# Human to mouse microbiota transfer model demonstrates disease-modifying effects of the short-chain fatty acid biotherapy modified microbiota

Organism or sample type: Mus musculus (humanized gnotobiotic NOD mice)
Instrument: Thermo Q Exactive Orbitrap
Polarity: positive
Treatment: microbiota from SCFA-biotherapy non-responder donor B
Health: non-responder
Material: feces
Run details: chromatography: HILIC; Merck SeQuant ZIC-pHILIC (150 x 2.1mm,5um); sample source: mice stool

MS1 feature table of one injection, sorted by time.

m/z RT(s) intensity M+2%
132.0659 824 3.9e6 -
335.1622 824 2.5e6 -
218.1142 824 2.1e6 -
277.1038 824 1.6e6 -
245.1250 824 1.5e6 -
274.1042 825 3.8e6 -
198.0768 825 3.2e6 -
294.1819 825 3.0e6 -
307.1017 825 1.8e6 -
345.1783 825 1.2e6 -
350.1718 827 1.4e6 -
205.1189 828 1.8e6 -
283.1648 828 3.3e6 -
300.1679 828 1.6e6 -
337.1077 828 1.3e6 -
330.1334 828 1.1e6 -
304.1377 829 2.8e6 -
375.1751 829 2.6e6 -
296.1352 829 2.0e6 -
351.2284 829 1.9e6 -
300.1072 829 1.5e6 -
217.1069 829 1.2e6 -
412.1819 829 1.2e6 -
227.1395 829 1.1e6 -
308.1973 831 2.0e6 -
268.1183 831 1.4e6 -
476.2357 831 1.4e6 -
230.1138 831 1.3e6 -
205.0909 831 1.1e6 -
245.1500 832 1.1e6 -
316.1506 833 3.5e6 -
220.1298 833 1.9e6 -
388.1599 833 1.9e6 -
178.1080 834 1.9e6 -
276.1080 834 1.4e6 -
333.1382 834 1.2e6 -
313.1762 835 4.4e6 -
224.0925 835 3.4e6 -
173.0927 835 1.6e6 -
132.1022 836 4.6e6 -
294.1056 836 2.9e6 -
229.0822 836 1.4e6 -
309.1815 836 1.2e6 -
362.2084 837 1.5e6 -
387.1882 837 1.4e6 -
343.1872 838 1.2e6 -
418.2018 839 1.4e6 -
329.1322 839 1.3e6 -
239.0750 839 1.1e6 -
322.1391 839 3.8e6 -
398.1945 839 1.3e6 -
205.0691 839 1.2e6 -
162.1129 840 4.3e6 -
314.1240 840 4.1e6 -
300.1922 840 3.0e6 -
338.1835 840 2.8e6 -
257.1250 840 1.6e6 -
416.1550 840 1.6e6 -
340.1873 840 1.1e6 -
373.1731 841 5.1e6 -
460.2050 841 1.7e6 -
283.1281 841 1.5e6 -
344.1547 841 1.3e6 -
178.0715 842 2.6e6 -
308.1613 842 1.5e6 -
270.1337 842 1.4e6 -
292.1655 842 1.3e6 -
312.1567 842 1.1e6 -
234.0978 843 5.5e6 -
416.2151 843 5.1e6 -
130.0978 843 4.1e6 -
234.1343 843 2.1e6 -
315.1294 843 1.2e6 -
193.0696 843 1.2e6 -
319.1632 843 1.1e6 -
218.1029 844 3.6e6 -
246.1090 844 2.5e6 -
345.1649 844 1.4e6 -
406.1459 844 1.2e6 -
278.0640 845 4.6e6 -
366.1771 845 2.7e6 -
347.1813 845 2.3e6 -
390.2000 846 1.4e6 -
208.6113 847 3.3e6 -
326.1704 847 2.0e6 -
260.1127 847 1.5e6 -
349.1610 847 1.2e6 -
258.1093 848 4.4e6 -
327.1550 848 2.2e6 -
241.1186 848 1.5e6 -
368.1558 849 3.4e6 -
382.1709 849 2.5e6 -
296.1973 849 1.5e6 -
209.0927 849 3.4e6 -
276.1927 849 2.2e6 -
245.0754 849 1.3e6 -
382.1978 850 1.7e6 -
369.1644 850 1.1e6 -
245.1137 851 4.7e6 -
353.1708 851 3.1e6 -
